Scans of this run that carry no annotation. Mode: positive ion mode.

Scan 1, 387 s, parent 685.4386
Abundant [above 50% of base peak]: m/z 685.434
Less abundant [15-50%]: m/z 519.254
Low abundance [below 15%]: m/z 184.859 228.956 266.876 321.228 341.146 346.781 520.259 616.384

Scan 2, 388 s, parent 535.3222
Abundant [above 50% of base peak]: m/z 535.323
Low abundance [below 15%]: m/z 137.025 184.861 251.031 281.283 282.262 295.095 299.293 346.780 363.159 364.165 368.984 479.258 497.270

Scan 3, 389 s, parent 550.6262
Abundant [above 50% of base peak]: m/z 550.626
Low abundance [below 15%]: m/z 147.043 184.860 251.032 298.333 307.090 309.115 346.778 363.163 419.228 491.252

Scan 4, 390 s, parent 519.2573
Abundant [above 50% of base peak]: m/z 519.259
Low abundance [below 15%]: m/z 104.949 184.861 284.794 517.266 517.345

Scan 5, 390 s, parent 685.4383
Abundant [above 50% of base peak]: m/z 685.439
Low abundance [below 15%]: m/z 184.861 319.210 348.882 404.732 519.258 520.259

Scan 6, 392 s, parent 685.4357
Abundant [above 50% of base peak]: m/z 685.437
Low abundance [below 15%]: m/z 184.860 228.963 254.960 284.789 325.113 346.782 519.258

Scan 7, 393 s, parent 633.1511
Abundant [above 50% of base peak]: m/z 633.152
Low abundance [below 15%]: m/z 184.861 223.039 286.991 301.043 304.103 356.054 357.058 361.014 362.014 373.089 630.397 631.399 631.451

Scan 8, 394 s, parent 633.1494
Abundant [above 50% of base peak]: m/z 633.153
Low abundance [below 15%]: m/z 184.859 223.038 224.041 225.032 284.992 286.992 299.046 300.040 301.043 346.773 356.057 357.057 373.087

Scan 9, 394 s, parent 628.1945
Abundant [above 50% of base peak]: m/z 223.039 299.045 355.059
Less abundant [15-50%]: m/z 225.020 284.992 356.058 359.015 371.094
Low abundance [below 15%]: m/z 91.011 285.996 300.045 357.058 373.075 429.082

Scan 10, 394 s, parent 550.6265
Abundant [above 50% of base peak]: m/z 550.626
Low abundance [below 15%]: m/z 184.860 202.868 266.875 298.335 307.095 323.130 346.777 363.165 419.229

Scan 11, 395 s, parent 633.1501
Abundant [above 50% of base peak]: m/z 633.150
Low abundance [below 15%]: m/z 184.861 223.041 224.042 225.021 284.993 286.989 299.044 300.044 301.041 355.060 356.061 357.055 358.059

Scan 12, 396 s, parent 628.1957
Abundant [above 50% of base peak]: m/z 223.040 299.045 355.058
Less abundant [15-50%]: m/z 225.019 284.993 300.046 356.057 357.058 359.017 371.090
Low abundance [below 15%]: m/z 224.042 303.005 360.018 429.081

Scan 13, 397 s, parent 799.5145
Abundant [above 50% of base peak]: m/z 799.510
Less abundant [15-50%]: m/z 407.232 488.295
Low abundance [below 15%]: m/z 151.037 219.099 279.141 360.205 408.238 489.296 490.310 633.157 634.144 663.409 664.408

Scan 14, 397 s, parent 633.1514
Abundant [above 50% of base peak]: m/z 633.151
Low abundance [below 15%]: m/z 223.042 224.042 286.990 300.045 301.044 329.230 355.059 356.056 357.057 358.057 372.092 373.085 631.498

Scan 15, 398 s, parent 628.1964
Abundant [above 50% of base peak]: m/z 223.039 299.045 355.059
Less abundant [15-50%]: m/z 225.019 284.992 356.057 359.016 371.090
Low abundance [below 15%]: m/z 167.026 224.041 226.021 300.045 357.057 373.080

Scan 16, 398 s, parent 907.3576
Abundant [above 50% of base peak]: m/z 907.356
Low abundance [below 15%]: m/z 197.049 346.775 515.184 726.519 886.399 887.393

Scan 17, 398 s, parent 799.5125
Abundant [above 50% of base peak]: m/z 799.512
Less abundant [15-50%]: m/z 407.231 488.295
Low abundance [below 15%]: m/z 88.067 197.055 219.096 279.140 360.199 408.232 489.297 633.138 663.417 664.408 732.470

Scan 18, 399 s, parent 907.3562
Abundant [above 50% of base peak]: m/z 907.356
Low abundance [below 15%]: m/z 184.860 348.807 515.196 726.505 727.513 748.502 768.287 808.324 886.368 887.384

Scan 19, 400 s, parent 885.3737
Abundant [above 50% of base peak]: m/z 767.292 885.375
Less abundant [15-50%]: m/z 119.045 649.210 689.243 748.502 768.300 807.324 808.337
Low abundance [below 15%]: m/z 91.008 377.038 495.130 690.245 749.497

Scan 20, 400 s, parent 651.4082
Abundant [above 50% of base peak]: m/z 651.409
Less abundant [15-50%]: m/z 649.394
Low abundance [below 15%]: m/z 123.002 184.861 235.112 242.825 279.138 284.794 337.091 593.329 594.334 595.340 596.351 648.510

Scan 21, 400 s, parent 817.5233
Abundant [above 50% of base peak]: m/z 817.522
Low abundance [below 15%]: m/z 369.184 408.233 651.415 732.466 733.489 748.507 749.500 761.469 762.454 814.534

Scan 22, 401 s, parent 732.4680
Abundant [above 50% of base peak]: m/z 732.468
Less abundant [15-50%]: m/z 536.502 730.453
Low abundance [below 15%]: m/z 244.206 292.283 310.295 518.490 537.505 538.508 554.512 555.517 674.391 676.404 677.406

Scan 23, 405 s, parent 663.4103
Abundant [above 50% of base peak]: m/z 663.410
Low abundance [below 15%]: m/z 279.139 533.271 551.281 607.345 608.347

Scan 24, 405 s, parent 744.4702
Abundant [above 50% of base peak]: m/z 744.470
Less abundant [15-50%]: m/z 663.409
Low abundance [below 15%]: m/z 102.084 184.860 346.773 407.233 495.259 519.248 664.412 665.412 686.444 688.404 689.403 690.416

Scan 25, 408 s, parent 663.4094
Abundant [above 50% of base peak]: m/z 663.410
Low abundance [below 15%]: m/z 151.038 279.140 280.141 407.232 495.260 521.303 533.270 551.273 551.320 607.343 608.350 609.356

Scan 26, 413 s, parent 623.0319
Abundant [above 50% of base peak]: m/z 540.005 623.032
Less abundant [15-50%]: m/z 184.862 455.981 475.986 477.983 558.011
Low abundance [below 15%]: m/z 269.916 331.937 393.961 395.958 413.968 415.965 541.011

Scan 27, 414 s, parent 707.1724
Abundant [above 50% of base peak]: m/z 707.172
Low abundance [below 15%]: m/z 223.038 297.066 299.050 300.048 301.042 355.056 356.061 357.058 359.019 360.019 361.013 373.089 534.487

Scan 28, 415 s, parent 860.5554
Abundant [above 50% of base peak]: m/z 860.557
Less abundant [15-50%]: m/z 858.541
Low abundance [below 15%]: m/z 132.954 184.860 202.875 255.107 446.706 774.518 802.476 803.478 804.491 805.494 857.185 858.195

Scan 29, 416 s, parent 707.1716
Abundant [above 50% of base peak]: m/z 707.172
Low abundance [below 15%]: m/z 223.042 225.037 227.016 299.047 300.050 301.042 355.056 356.057 357.055 358.054 359.019 361.017 534.483

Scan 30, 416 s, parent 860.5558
Abundant [above 50% of base peak]: m/z 860.556
Less abundant [15-50%]: m/z 858.539
Low abundance [below 15%]: m/z 266.874 707.164 778.482 789.543 802.476 804.494 805.507 806.500 857.198 858.200

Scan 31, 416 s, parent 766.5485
Abundant [above 50% of base peak]: m/z 766.549
Less abundant [15-50%]: m/z 590.511
Low abundance [below 15%]: m/z 184.863 591.513 592.523 632.520 685.443 686.435 707.172

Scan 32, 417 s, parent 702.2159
Abundant [above 50% of base peak]: m/z 299.046 355.058
Less abundant [15-50%]: m/z 223.040 225.020 284.992 356.058 359.017 371.091
Low abundance [below 15%]: m/z 167.025 297.068 357.057 360.018 373.081 429.079

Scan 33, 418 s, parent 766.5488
Abundant [above 50% of base peak]: m/z 766.547
Less abundant [15-50%]: m/z 590.512
Low abundance [below 15%]: m/z 184.860 346.764 576.539 591.513 592.518 632.518 685.438 686.440 707.163 708.171

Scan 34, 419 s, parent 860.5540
Abundant [above 50% of base peak]: m/z 858.540 860.552
Low abundance [below 15%]: m/z 184.861 284.796 740.514 741.501 777.479 778.482 779.493 780.500 802.492 804.482 857.211 858.191

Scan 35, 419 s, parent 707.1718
Abundant [above 50% of base peak]: m/z 707.172
Less abundant [15-50%]: m/z 534.480
Low abundance [below 15%]: m/z 225.033 284.990 286.989 299.065 300.048 301.039 355.057 356.063 357.053 359.019 535.484 551.325

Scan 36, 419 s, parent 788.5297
Abundant [above 50% of base peak]: m/z 788.530
Low abundance [below 15%]: m/z 107.926 137.020 184.863 220.977 284.800 467.103 616.526 732.500 735.434 736.438 770.532 771.522 786.553

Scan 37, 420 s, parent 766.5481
Abundant [above 50% of base peak]: m/z 766.547
Less abundant [15-50%]: m/z 590.512
Low abundance [below 15%]: m/z 102.085 184.859 324.306 346.778 361.077 576.528 591.512 592.517 632.522 685.439 686.434 763.523

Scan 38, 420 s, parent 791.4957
Abundant [above 50% of base peak]: m/z 791.495
Low abundance [below 15%]: m/z 616.522 617.547 735.432 736.434 737.435 770.521 788.530 789.532

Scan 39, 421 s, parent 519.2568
Abundant [above 50% of base peak]: m/z 519.256
Low abundance [below 15%]: m/z 176.980 184.859 237.094 517.231 517.371 517.439

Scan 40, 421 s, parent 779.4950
Abundant [above 50% of base peak]: m/z 777.480 779.495
Low abundance [below 15%]: m/z 104.950 116.103 184.859 269.854 293.150 519.257 721.422 723.438 724.443 776.525 777.394 777.628

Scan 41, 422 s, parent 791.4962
Abundant [above 50% of base peak]: m/z 791.496
Low abundance [below 15%]: m/z 616.533 617.528 735.431 736.433 737.438 788.531 789.536

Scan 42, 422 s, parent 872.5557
Abundant [above 50% of base peak]: m/z 872.555
Low abundance [below 15%]: m/z 100.071 184.858 284.794 732.502 733.512 788.530 789.537 791.495 792.501 793.503 816.484 817.502 818.510

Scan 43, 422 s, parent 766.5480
Abundant [above 50% of base peak]: m/z 766.547
Less abundant [15-50%]: m/z 590.511
Low abundance [below 15%]: m/z 102.084 324.316 333.082 351.093 379.088 389.145 445.213 446.703 576.535 591.512 685.436 686.434

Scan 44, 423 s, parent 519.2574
Abundant [above 50% of base peak]: m/z 519.257
Low abundance [below 15%]: m/z 184.860 277.128 461.249 503.296 516.445 517.409

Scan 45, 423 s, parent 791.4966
Abundant [above 50% of base peak]: m/z 791.496
Low abundance [below 15%]: m/z 735.431 736.435 788.531 789.535

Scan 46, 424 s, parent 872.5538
Abundant [above 50% of base peak]: m/z 791.497 872.555
Less abundant [15-50%]: m/z 792.497
Low abundance [below 15%]: m/z 284.791 446.697 732.510 735.435 788.528 789.541 793.504 794.503 816.492 817.498 818.511

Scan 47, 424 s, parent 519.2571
Abundant [above 50% of base peak]: m/z 519.256
Low abundance [below 15%]: m/z 184.861 185.859 251.119 253.125 255.101 284.799 319.138 337.091 459.325 516.390 516.432 517.276 517.370

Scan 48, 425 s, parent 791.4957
Abundant [above 50% of base peak]: m/z 791.496
Low abundance [below 15%]: m/z 661.358 735.432 736.436 788.526 789.536

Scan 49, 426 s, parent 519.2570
Abundant [above 50% of base peak]: m/z 519.257
Low abundance [below 15%]: m/z 80.871 104.948 123.001 157.061 159.002 184.862 193.053 195.069 228.963 337.090 516.443 517.359 517.452

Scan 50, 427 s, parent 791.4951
Abundant [above 50% of base peak]: m/z 791.495
Low abundance [below 15%]: m/z 661.353 735.432 736.437 788.524

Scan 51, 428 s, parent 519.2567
Abundant [above 50% of base peak]: m/z 519.257
Low abundance [below 15%]: m/z 104.948 107.920 184.858 337.089 437.181 461.347 463.280 517.368 517.452

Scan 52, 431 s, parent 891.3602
Abundant [above 50% of base peak]: m/z 891.360
Low abundance [below 15%]: m/z 119.046 184.865 249.951 311.127 337.094 415.132 416.135 499.204 816.062 888.582 889.124

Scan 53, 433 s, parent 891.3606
Abundant [above 50% of base peak]: m/z 891.361
Low abundance [below 15%]: m/z 107.923 123.005 184.861 229.116 284.792 415.133 416.134 499.202 519.250 772.551

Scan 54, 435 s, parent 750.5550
Abundant [above 50% of base peak]: m/z 750.553
Less abundant [15-50%]: m/z 574.515
Low abundance [below 15%]: m/z 88.066 123.003 184.862 211.070 255.102 437.194 575.518 576.531 587.547 685.440 747.497 748.508

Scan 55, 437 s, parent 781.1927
Abundant [above 50% of base peak]: m/z 781.194
Low abundance [below 15%]: m/z 223.039 224.041 225.039 285.994 299.044 301.044 355.058 356.058 357.061 358.056 359.015 361.012 431.081

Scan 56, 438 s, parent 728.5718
Abundant [above 50% of base peak]: m/z 685.439
Less abundant [15-50%]: m/z 534.521 686.441
Low abundance [below 15%]: m/z 228.209 306.300 324.311 325.313 342.327 516.508 535.524 552.534 553.539 587.552 687.446

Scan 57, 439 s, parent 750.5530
Abundant [above 50% of base peak]: m/z 750.553
Less abundant [15-50%]: m/z 574.518
Low abundance [below 15%]: m/z 88.067 237.088 306.294 337.097 560.540 575.518 576.520 587.543 588.547 685.443 747.511 748.503

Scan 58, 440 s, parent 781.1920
Abundant [above 50% of base peak]: m/z 781.193
Low abundance [below 15%]: m/z 184.861 223.043 284.995 299.044 300.046 346.775 355.056 356.064 357.061 359.017 373.079 777.572 778.578

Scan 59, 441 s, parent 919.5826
Abundant [above 50% of base peak]: m/z 919.582
Low abundance [below 15%]: m/z 416.146 425.207 446.710 609.416 750.551 863.522 864.518 917.612

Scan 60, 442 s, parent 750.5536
Abundant [above 50% of base peak]: m/z 750.551
Less abundant [15-50%]: m/z 574.514
Low abundance [below 15%]: m/z 88.066 104.950 184.860 284.798 325.145 560.533 575.520 576.520 587.545 685.436 747.510 748.509

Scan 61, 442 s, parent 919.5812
Abundant [above 50% of base peak]: m/z 919.582
Low abundance [below 15%]: m/z 337.092 863.508 864.523 917.671

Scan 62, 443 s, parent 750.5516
Abundant [above 50% of base peak]: m/z 750.552
Less abundant [15-50%]: m/z 574.515 747.507 748.510
Low abundance [below 15%]: m/z 88.065 184.863 186.971 242.826 560.544 575.520 576.493 587.547 588.551 685.444

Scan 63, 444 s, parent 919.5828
Abundant [above 50% of base peak]: m/z 919.582
Low abundance [below 15%]: m/z 863.527 864.524

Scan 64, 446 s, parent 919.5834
Abundant [above 50% of base peak]: m/z 919.583
Low abundance [below 15%]: m/z 298.123 863.515 864.518

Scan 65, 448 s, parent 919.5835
Abundant [above 50% of base peak]: m/z 919.583
Low abundance [below 15%]: m/z 237.092 257.081 259.095 284.793 863.527 864.516

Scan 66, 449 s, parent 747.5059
Abundant [above 50% of base peak]: m/z 747.505
Less abundant [15-50%]: m/z 745.489
Low abundance [below 15%]: m/z 102.970 104.949 123.006 184.861 186.969 193.052 284.799 477.316 574.518 587.555 686.444 692.455

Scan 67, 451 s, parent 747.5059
Abundant [above 50% of base peak]: m/z 747.505
Low abundance [below 15%]: m/z 123.002 197.048 205.891 337.086 381.207 385.748 437.191 574.523 575.521 587.554 686.442 745.490 745.586

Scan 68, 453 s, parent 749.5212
Abundant [above 50% of base peak]: m/z 749.519
Less abundant [15-50%]: m/z 747.505
Low abundance [below 15%]: m/z 88.065 184.860 312.136 459.304 519.259 554.375 574.512 587.551 588.546 685.440 693.447 746.485

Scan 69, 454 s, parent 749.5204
Abundant [above 50% of base peak]: m/z 749.521
Less abundant [15-50%]: m/z 747.507
Low abundance [below 15%]: m/z 184.857 237.088 242.825 337.092 367.158 519.251 574.514 587.545 588.561 685.439 686.434 746.491

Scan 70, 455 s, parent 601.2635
Abundant [above 50% of base peak]: m/z 519.258
Less abundant [15-50%]: m/z 520.262
Low abundance [below 15%]: m/z 175.003 184.862 186.966 266.874 268.981 295.134 335.137 377.083 521.266 599.334 599.439 599.534

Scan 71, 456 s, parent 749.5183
Abundant [above 50% of base peak]: m/z 749.521
Less abundant [15-50%]: m/z 747.509
Low abundance [below 15%]: m/z 88.065 123.005 184.860 211.071 291.062 309.121 409.259 519.235 587.548 685.441 693.450 694.441

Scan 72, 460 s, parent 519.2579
Abundant [above 50% of base peak]: m/z 519.258
Low abundance [below 15%]: m/z 104.951 132.949 184.860 186.966 270.294 301.200 309.160 319.175 437.237 517.294 517.371

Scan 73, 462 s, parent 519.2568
Abundant [above 50% of base peak]: m/z 519.258
Low abundance [below 15%]: m/z 104.946 181.053 184.858 193.055 237.084 261.086 307.145 313.167 349.168 461.241 516.436 517.312 517.376

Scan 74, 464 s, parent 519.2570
Abundant [above 50% of base peak]: m/z 519.258
Low abundance [below 15%]: m/z 104.947 137.021 184.859 186.967 221.091 269.940 323.087 381.180 517.270 517.374

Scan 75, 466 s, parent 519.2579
Abundant [above 50% of base peak]: m/z 519.258
Low abundance [below 15%]: m/z 123.004 184.859 186.969 197.053 251.104 255.102 263.139 307.102 307.136 335.162 438.201 517.314 517.369

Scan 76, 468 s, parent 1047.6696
Abundant [above 50% of base peak]: m/z 1047.668
Low abundance [below 15%]: m/z 383.161 384.159

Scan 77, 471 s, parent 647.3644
Abundant [above 50% of base peak]: m/z 647.365
Low abundance [below 15%]: m/z 184.864 184.956 193.059 195.079 305.118 327.132 337.090 585.523 588.542 608.421 609.425 610.434 645.492

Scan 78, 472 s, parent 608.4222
Abundant [above 50% of base peak]: m/z 608.422
Low abundance [below 15%]: m/z 123.000 184.860 186.967 265.091 265.118 279.143 327.129 338.101 345.155 579.931 605.391 605.435 606.367

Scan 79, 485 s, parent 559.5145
Abundant [above 50% of base peak]: m/z 559.514
Low abundance [below 15%]: m/z 132.952 134.969 160.988 181.054 213.081 223.072 235.110 337.089 519.253 557.271 557.371 557.428 557.494

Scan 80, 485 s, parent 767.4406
Abundant [above 50% of base peak]: m/z 685.435
Less abundant [15-50%]: m/z 102.084 686.438
Low abundance [below 15%]: m/z 100.068 104.950 189.021 268.978 277.013 277.131 283.097 687.435 688.439 711.635

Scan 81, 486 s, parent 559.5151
Abundant [above 50% of base peak]: m/z 559.516
Low abundance [below 15%]: m/z 123.002 137.019 181.053 209.057 223.069 245.056 329.141 337.096 389.112 502.381 519.256 557.294 557.493

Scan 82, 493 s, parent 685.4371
Abundant [above 50% of base peak]: m/z 685.437
Low abundance [below 15%]: m/z 683.416

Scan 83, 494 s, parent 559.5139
Abundant [above 50% of base peak]: m/z 559.516
Low abundance [below 15%]: m/z 123.004 137.021 181.056 197.086 219.073 235.111 255.101 265.087 335.168 337.092 387.187 519.254 557.491

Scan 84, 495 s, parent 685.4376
Abundant [above 50% of base peak]: m/z 685.438
Low abundance [below 15%]: m/z 683.432

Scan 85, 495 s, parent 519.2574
Abundant [above 50% of base peak]: m/z 519.258
Low abundance [below 15%]: m/z 104.948 107.926 123.003 175.000 184.858 189.019 351.169 363.235 437.177 517.249 517.319 517.383 517.449

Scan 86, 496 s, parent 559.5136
Abundant [above 50% of base peak]: m/z 559.515
Low abundance [below 15%]: m/z 102.970 137.018 166.980 184.860 197.052 271.098 293.163 309.147 339.164 394.181 397.184 557.299 557.454

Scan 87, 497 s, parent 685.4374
Abundant [above 50% of base peak]: m/z 685.437

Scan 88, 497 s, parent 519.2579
Abundant [above 50% of base peak]: m/z 519.259
Low abundance [below 15%]: m/z 104.950 123.004 124.981 186.965 197.056 251.071 255.109 335.200 459.324 461.284 517.260 517.353 517.376

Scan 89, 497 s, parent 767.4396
Abundant [above 50% of base peak]: m/z 685.438
Less abundant [15-50%]: m/z 686.442
Low abundance [below 15%]: m/z 100.068 102.084 104.953 191.001 323.132 351.122 407.213 687.446 703.445 764.564 765.425 767.449

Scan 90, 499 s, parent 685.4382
Abundant [above 50% of base peak]: m/z 685.438

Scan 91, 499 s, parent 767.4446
Abundant [above 50% of base peak]: m/z 685.438
Less abundant [15-50%]: m/z 686.441
Low abundance [below 15%]: m/z 102.084 104.950 687.443 688.440 703.454 767.435

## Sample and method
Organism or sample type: Xenorhabdus hominickii
MS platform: impact HD
Setting: growth temperature 30 C
Extract: methanol
Medium: DSMZ medium 514
Strain: DSM 17903
Data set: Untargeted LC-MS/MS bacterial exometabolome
